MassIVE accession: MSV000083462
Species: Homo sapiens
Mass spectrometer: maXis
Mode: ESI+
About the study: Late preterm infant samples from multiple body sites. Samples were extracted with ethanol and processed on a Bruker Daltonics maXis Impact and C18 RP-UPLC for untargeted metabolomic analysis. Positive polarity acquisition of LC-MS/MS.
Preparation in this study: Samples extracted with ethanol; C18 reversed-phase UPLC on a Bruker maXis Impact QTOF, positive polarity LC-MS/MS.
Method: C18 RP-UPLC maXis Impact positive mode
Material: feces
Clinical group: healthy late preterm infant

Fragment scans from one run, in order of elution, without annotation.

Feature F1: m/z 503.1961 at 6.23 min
105.034 12
149.061 100
150.064 14
193.088 7
501.341 5

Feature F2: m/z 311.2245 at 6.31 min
105.035 37
107.050 4
125.098 4
131.089 4
149.061 95
275.203 6
293.213 100
294.217 16

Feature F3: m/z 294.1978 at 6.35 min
93.021 25
95.086 5
98.977 7
99.021 10
112.029 49
112.991 6
119.004 4
121.034 12
131.002 57
149.013 71
150.017 4
165.128 5
167.024 54
223.051 39
239.135 7
257.144 21
275.155 100
276.155 9

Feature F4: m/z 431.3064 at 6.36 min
83.088 6
95.087 7
109.104 6
112.029 100
121.033 29
131.002 16
149.013 36
167.023 19
183.176 10
203.113 66
223.050 58
224.056 7
257.144 7
275.156 29
276.157 6
293.167 16
294.197 43
294.696 13
331.181 38
349.193 37
350.194 5
405.168 5

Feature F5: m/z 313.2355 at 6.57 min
105.034 38
149.060 100
150.063 6
313.235 12

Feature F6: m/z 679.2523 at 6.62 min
337.105 100
338.108 20
365.137 64
366.140 14

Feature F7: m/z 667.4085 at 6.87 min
89.059 43
102.068 13
121.065 23
124.082 15
133.085 100
144.076 38
165.088 17
166.090 36
177.112 52
188.102 15
210.116 14
221.137 16
232.130 14
247.204 38
291.229 23
363.175 16
365.133 37
366.136 29
371.160 21
407.202 41
451.228 32
495.253 27

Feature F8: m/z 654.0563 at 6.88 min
89.060 20
102.067 5
121.064 7
133.085 29
144.076 12
147.079 5
166.091 11
177.111 17
188.103 5
247.204 15
291.230 11
337.103 72
338.106 14
353.176 6
363.175 5
365.135 5
407.202 9
451.226 11
495.254 9
652.043 24
652.377 25
654.049 100

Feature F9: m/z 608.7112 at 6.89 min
89.060 67
102.068 17
121.065 40
124.080 13
133.086 100
144.077 42
147.081 19
165.091 16
166.090 29
177.112 60
188.103 16
210.119 18
221.137 17
247.205 55
291.232 28
363.178 13
407.203 39
451.231 48
452.234 16
495.259 28
605.421 24
606.426 21

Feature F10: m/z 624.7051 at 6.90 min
89.060 6
121.064 4
133.086 11
144.077 4
177.112 6
247.206 5
407.204 4
540.005 10
622.028 100
622.694 11
623.031 28
624.701 43

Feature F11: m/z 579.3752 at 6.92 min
85.104 13
87.047 13
89.062 72
102.070 17
121.068 48
124.084 23
133.089 100
144.080 40
146.098 14
147.084 16
165.095 23
166.095 25
177.117 55
188.107 13
221.144 18
247.212 56
291.239 25
363.185 12
407.213 28
451.241 41
495.267 29
539.301 13

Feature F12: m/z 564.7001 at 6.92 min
85.103 16
87.047 22
89.062 80
102.070 22
121.068 65
124.083 21
133.089 100
144.081 22
147.083 21
165.094 23
166.095 23
177.116 65
247.211 67
291.239 28
363.188 18
407.215 45
451.241 53
495.268 32
561.411 54
561.502 21
562.414 25
562.505 16

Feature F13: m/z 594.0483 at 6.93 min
71.088 10
85.104 17
87.047 14
89.062 74
102.071 19
121.068 46
124.085 25
133.089 100
144.081 29
147.084 21
165.094 20
166.095 24
177.116 63
188.107 11
221.143 19
247.212 53
291.239 29
363.184 11
407.215 30
451.245 28
495.268 22
539.295 13

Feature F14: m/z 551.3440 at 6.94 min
73.030 8
80.056 6
85.104 8
89.062 38
102.070 10
121.067 41
124.084 11
133.089 48
144.081 8
147.083 7
165.095 13
166.096 6
177.117 23
247.211 29
291.240 10
363.186 8
407.212 18
451.241 15
495.268 12
549.331 100
549.666 91
551.337 76

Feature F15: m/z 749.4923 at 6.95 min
89.064 7
102.073 2
121.070 4
124.087 2
133.092 14
144.083 4
147.087 2
165.099 3
166.098 3
177.120 7
188.113 2
210.127 2
221.149 2
247.217 8
291.244 7
407.223 2
451.250 4
495.279 2
746.475 6
746.983 6
747.492 3
749.484 100

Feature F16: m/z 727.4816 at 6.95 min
87.048 11
89.064 50
102.073 15
121.070 29
124.086 17
133.092 100
144.084 24
147.088 16
165.098 15
166.098 19
177.120 49
188.112 11
221.148 14
247.217 59
248.220 12
291.245 43
407.222 23
451.250 20
495.280 11
724.461 47
724.964 35
725.468 22

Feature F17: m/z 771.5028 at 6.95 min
89.064 6
121.070 3
124.086 2
133.092 13
144.084 4
146.101 2
147.088 2
165.099 2
166.098 3
177.121 7
188.112 3
221.148 2
247.217 7
248.220 2
291.245 6
407.222 3
451.250 3
495.281 2
768.488 6
768.999 6
769.510 4
771.498 100

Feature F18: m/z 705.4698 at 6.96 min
89.064 52
102.073 16
121.070 27
124.087 22
133.092 100
144.083 22
147.087 13
155.107 14
165.098 19
166.099 18
177.120 45
221.148 12
247.217 68
248.220 15
291.246 49
365.154 19
407.221 18
451.251 20
495.278 15
702.447 57
702.950 44
703.452 23

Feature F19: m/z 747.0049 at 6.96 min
87.049 11
89.064 46
102.073 10
121.071 21
124.087 12
133.092 100
144.084 25
147.087 15
149.103 10
165.098 18
166.098 28
177.120 46
188.112 11
221.149 16
247.217 51
248.222 10
291.245 49
292.250 12
363.194 8
407.222 21
451.251 20
495.279 14

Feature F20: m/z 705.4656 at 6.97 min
89.065 6
102.073 2
121.071 3
124.088 2
133.093 11
144.085 3
147.089 2
165.100 2
166.099 3
177.121 6
188.114 2
221.150 2
247.219 8
291.247 5
365.154 2
407.224 3
451.253 3
495.281 2
702.451 8
702.954 6
703.456 3
705.460 100

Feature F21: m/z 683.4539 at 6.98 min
89.065 6
102.073 2
121.071 4
124.088 2
133.093 11
144.085 3
147.089 2
155.107 1
165.100 2
166.100 3
177.121 5
221.150 1
247.219 7
248.221 1
291.248 5
407.225 2
451.254 3
495.281 2
680.438 9
680.939 7
681.441 3
683.446 100

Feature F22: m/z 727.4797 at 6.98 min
89.065 6
102.074 2
121.071 3
124.087 2
133.093 12
144.084 3
147.088 2
165.099 2
166.100 3
177.121 6
188.113 2
221.150 2
247.218 7
291.247 7
292.251 1
407.224 3
451.253 3
495.282 2
724.466 7
724.968 6
725.472 3
727.475 100

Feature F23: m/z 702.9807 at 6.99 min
87.049 9
89.065 50
102.073 13
121.071 31
124.088 13
133.093 100
144.084 22
147.088 13
149.104 10
165.100 14
166.100 28
177.121 54
188.112 13
221.150 13
247.218 58
248.223 13
291.248 45
292.250 10
365.156 12
407.226 16
451.253 24
495.283 14

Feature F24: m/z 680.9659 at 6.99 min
89.064 57
102.073 14
121.071 36
124.087 17
133.093 100
144.085 33
147.088 18
149.103 13
165.099 21
166.100 27
177.121 49
188.112 13
221.150 16
247.219 69
248.222 14
291.247 55
337.124 35
365.154 74
366.157 14
407.225 21
451.252 23
495.282 17

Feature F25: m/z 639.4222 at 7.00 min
85.107 1
89.065 6
102.073 2
121.071 4
124.087 1
133.093 10
144.085 3
147.088 2
165.099 2
166.100 2
177.122 4
188.113 1
221.150 1
247.218 7
291.247 4
407.224 2
451.254 3
495.282 2
636.408 10
636.909 7
637.413 3
639.418 100

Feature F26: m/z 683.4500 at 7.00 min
89.065 5
121.071 3
124.088 2
133.093 9
144.085 4
147.089 2
165.099 1
166.099 2
177.121 5
188.113 1
247.219 7
291.247 4
337.121 1
365.155 2
366.157 2
407.228 3
451.252 2
495.282 2
680.437 7
680.939 6
681.444 3
683.446 100

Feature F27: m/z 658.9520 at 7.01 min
85.106 10
87.048 13
89.065 58
102.074 16
121.071 47
124.087 15
133.093 100
144.085 30
147.088 17
149.104 14
165.099 18
166.099 28
177.121 55
188.113 14
210.128 12
221.150 18
247.219 70
248.221 11
291.246 47
407.225 24
451.253 22
495.281 19

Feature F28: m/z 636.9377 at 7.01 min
89.065 53
102.073 14
121.071 38
124.089 12
133.093 100
144.084 23
147.089 19
149.104 12
165.099 19
166.099 22
177.121 42
188.113 14
210.127 9
221.151 15
247.218 67
248.224 12
291.247 48
337.120 14
407.225 22
451.254 25
495.283 17
633.451 11

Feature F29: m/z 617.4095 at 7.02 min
89.065 5
121.071 5
124.088 1
133.093 8
144.084 2
147.088 2
149.104 1
165.099 2
166.101 2
177.121 4
188.114 1
221.150 1
247.218 6
291.247 4
407.225 2
451.254 2
495.283 2
540.034 2
614.394 10
614.895 7
615.397 4
617.403 100

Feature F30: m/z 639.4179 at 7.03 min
85.106 1
89.065 5
102.073 2
121.070 3
133.092 9
144.085 4
147.087 2
149.103 1
165.099 2
166.099 2
177.121 5
247.217 6
248.221 1
291.244 4
363.194 1
407.224 2
451.251 3
495.281 2
636.407 9
636.908 6
637.412 3
639.415 100

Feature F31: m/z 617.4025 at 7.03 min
89.065 5
121.071 4
133.092 8
144.085 3
147.087 2
149.103 2
165.098 2
166.099 2
177.121 4
188.112 1
247.217 4
248.222 1
291.246 3
319.239 5
407.224 2
451.253 3
495.280 2
540.030 2
614.392 10
614.893 7
615.394 4
617.400 100

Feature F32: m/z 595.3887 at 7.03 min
89.065 6
102.074 2
121.070 4
133.092 9
135.087 1
144.084 3
147.088 2
149.103 2
165.099 2
166.098 2
177.121 4
247.217 6
248.222 1
291.245 2
313.171 2
407.224 2
451.251 3
495.281 2
592.377 10
592.881 7
593.379 4
595.387 100

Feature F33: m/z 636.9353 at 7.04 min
89.065 58
102.074 13
121.071 33
124.087 12
133.092 100
144.084 30
147.088 28
149.103 17
165.097 22
166.098 21
177.121 54
188.112 14
221.149 14
247.218 60
248.220 14
291.246 34
337.121 80
338.124 34
407.225 23
451.252 26
495.280 18
633.451 15

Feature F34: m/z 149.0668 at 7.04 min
77.042 12
78.049 5
95.054 23
105.040 100
106.043 10
149.067 11

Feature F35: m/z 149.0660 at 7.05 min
77.043 16
78.045 6
95.053 25
105.040 100
149.065 20

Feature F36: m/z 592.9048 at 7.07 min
80.058 12
85.104 12
89.064 57
102.071 14
121.070 42
124.085 13
133.092 100
135.085 17
144.083 17
147.086 32
149.102 23
165.098 22
166.099 32
177.118 26
221.147 13
247.217 53
291.244 36
407.221 16
451.251 38
495.281 16
589.416 23
590.426 20

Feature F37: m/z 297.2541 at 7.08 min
67.059 9
79.057 7
81.074 18
83.089 5
93.073 8
95.090 32
107.091 9
109.106 17
121.105 7
135.121 8
141.133 7
155.150 4
169.128 15
169.164 41
183.145 100
184.149 10
251.246 14

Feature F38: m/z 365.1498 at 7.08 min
243.107 11
365.150 100

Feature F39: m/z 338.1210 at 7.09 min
95.091 15
105.035 14
131.008 16
149.018 15
163.085 15
183.146 23
303.195 32
338.121 100

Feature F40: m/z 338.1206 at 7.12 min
105.037 21
119.090 17
131.008 22
149.016 16
163.083 21
174.080 45
255.105 25
273.112 44
303.199 52
338.121 100

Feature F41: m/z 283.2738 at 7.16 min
69.074 36
79.058 31
81.074 45
83.089 55
93.074 60
95.089 62
97.068 44
97.105 52
107.090 67
109.105 37
111.085 28
111.121 17
121.106 76
125.101 26
135.122 100
139.117 32
149.138 58
153.133 22
163.154 37
167.150 14
177.171 20
191.186 15

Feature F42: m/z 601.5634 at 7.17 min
125.101 7
135.122 9
139.117 11
149.138 11
153.133 12
157.128 7
163.154 9
167.149 10
171.145 7
177.170 8
181.165 9
185.160 8
195.182 8
199.177 8
209.198 6
213.193 7
247.251 40
248.255 8
265.263 74
266.266 15
283.274 100
284.278 21

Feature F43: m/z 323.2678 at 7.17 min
81.074 39
83.090 60
93.075 40
95.089 65
97.069 41
97.105 62
107.089 70
109.105 43
111.085 29
121.106 94
125.101 22
135.122 100
139.118 66
149.138 92
153.133 54
163.154 80
167.148 49
177.170 32
247.251 84
265.261 52
303.194 33
323.266 62

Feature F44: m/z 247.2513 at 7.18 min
67.058 16
79.058 44
81.073 25
91.058 24
93.074 68
95.054 9
95.089 44
105.049 15
105.074 11
107.090 84
109.105 22
119.065 7
121.106 100
123.120 9
135.122 83
136.125 8
149.138 55
150.141 7
163.154 22
177.171 21
191.185 13
247.253 29

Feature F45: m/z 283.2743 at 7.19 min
69.074 47
79.058 29
81.074 55
83.090 82
93.074 79
95.090 81
97.069 57
97.105 66
107.090 85
109.106 49
111.085 35
111.121 24
121.106 89
123.121 16
125.101 31
135.122 100
139.117 34
149.138 71
153.134 27
163.154 42
177.171 24
247.251 16

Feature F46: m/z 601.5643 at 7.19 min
125.101 7
135.122 10
139.117 11
149.138 11
153.133 13
157.129 7
163.155 10
167.150 11
171.145 7
177.171 8
181.166 10
185.161 8
195.182 9
199.177 8
209.198 7
213.193 7
247.252 43
248.255 9
265.263 74
266.266 16
283.274 100
284.278 20

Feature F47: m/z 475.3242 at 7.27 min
89.063 8
112.032 6
131.007 5
133.092 9
144.083 4
149.018 6
154.091 3
215.032 3
217.136 5
223.059 4
251.092 4
303.195 15
304.196 3
322.236 8
322.744 3
359.223 4
377.235 4
472.317 22
472.816 12
473.361 53
473.820 4
475.325 100

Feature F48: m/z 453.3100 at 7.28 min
80.058 4
85.106 3
87.048 3
89.064 10
105.039 3
124.086 3
133.091 14
149.067 3
251.089 5
277.102 5
303.196 4
333.204 3
428.286 5
450.242 3
450.302 42
450.803 20
451.298 8
451.384 5
453.310 100

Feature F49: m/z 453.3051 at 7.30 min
89.060 9
133.089 12
144.080 3
177.116 4
205.052 5
207.059 3
207.125 4
221.141 5
223.067 3
233.079 4
251.085 6
277.103 3
399.319 5
428.283 4
437.244 3
450.295 38
450.799 37
451.288 10
451.374 4
453.305 100

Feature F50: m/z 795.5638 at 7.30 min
133.090 1
177.118 1
264.275 1
518.505 1
795.562 100

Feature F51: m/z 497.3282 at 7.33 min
85.104 1
87.046 1
89.062 5
103.041 2
133.088 6
149.063 1
177.116 3
207.058 1
221.140 1
230.138 2
311.195 5
329.205 4
334.102 4
348.246 2
367.222 1
437.252 1
443.337 3
494.316 16
494.819 11
495.322 3
495.824 1
497.327 100

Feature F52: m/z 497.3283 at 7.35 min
85.104 3
89.062 9
103.041 3
112.031 2
133.088 9
149.062 1
177.115 5
221.142 1
223.050 2
251.084 2
261.116 2
311.192 4
329.202 2
333.193 3
334.102 3
377.213 2
443.341 4
481.271 2
494.318 18
494.821 10
495.323 4
497.327 100

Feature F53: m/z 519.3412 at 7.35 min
89.062 4
133.089 7
516.332 10
516.835 9
517.379 65
519.341 100

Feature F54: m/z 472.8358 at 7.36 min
85.100 12
87.047 20
89.062 66
102.070 18
117.094 17
133.088 100
144.080 27
163.028 12
177.114 42
207.058 13
221.140 17
233.073 13
251.081 14
277.101 23
289.168 19
333.194 34
377.219 29
437.244 13
450.297 30
471.301 18
471.334 26

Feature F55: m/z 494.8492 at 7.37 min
85.104 17
87.045 18
89.061 84
103.042 18
105.035 24
131.072 16
133.088 100
144.078 15
166.093 19
177.113 48
240.117 16
251.087 30
262.131 16
277.099 17
289.164 20
311.197 26
329.204 18
333.192 46
334.101 15
493.323 19

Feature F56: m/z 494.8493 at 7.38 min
89.063 52
103.040 28
105.035 21
133.088 100
134.091 16
144.078 27
166.092 25
177.113 40
207.057 13
251.085 16
311.192 21
329.206 15
333.192 15
334.100 21
355.216 12
370.852 12
405.227 14
419.229 15
472.310 13
492.347 14
493.241 13
493.322 18

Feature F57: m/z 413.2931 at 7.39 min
109.103 1
151.078 10
165.090 2
191.109 2
231.088 1
251.083 2
293.180 1
311.193 7
312.194 3
329.202 5
355.290 3
413.293 100

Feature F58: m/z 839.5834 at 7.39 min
89.062 1
133.089 2
177.113 1
835.621 1
836.638 1
837.567 1
839.583 100

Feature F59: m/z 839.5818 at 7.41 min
89.062 1
133.088 2
177.113 1
348.249 1
501.266 1
835.628 1
837.569 1
839.583 100

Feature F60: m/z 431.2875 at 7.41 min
71.089 7
85.104 4
89.062 6
133.089 4
151.078 6
165.098 5
177.114 4
207.057 7
225.069 5
233.075 4
251.084 10
277.100 7
309.282 7
311.194 6
329.207 5
406.266 11
406.766 5
428.275 61
428.779 34
429.324 100
431.284 46

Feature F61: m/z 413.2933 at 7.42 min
151.079 3
252.171 2
293.185 2
311.194 14
312.195 3
329.206 11
330.210 2
355.289 2
413.293 100

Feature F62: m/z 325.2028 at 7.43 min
135.120 2
269.140 12
325.203 100

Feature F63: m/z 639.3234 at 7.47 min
89.062 6
133.087 11
177.114 5
325.203 100
326.206 18
337.109 74
338.115 16
636.429 8
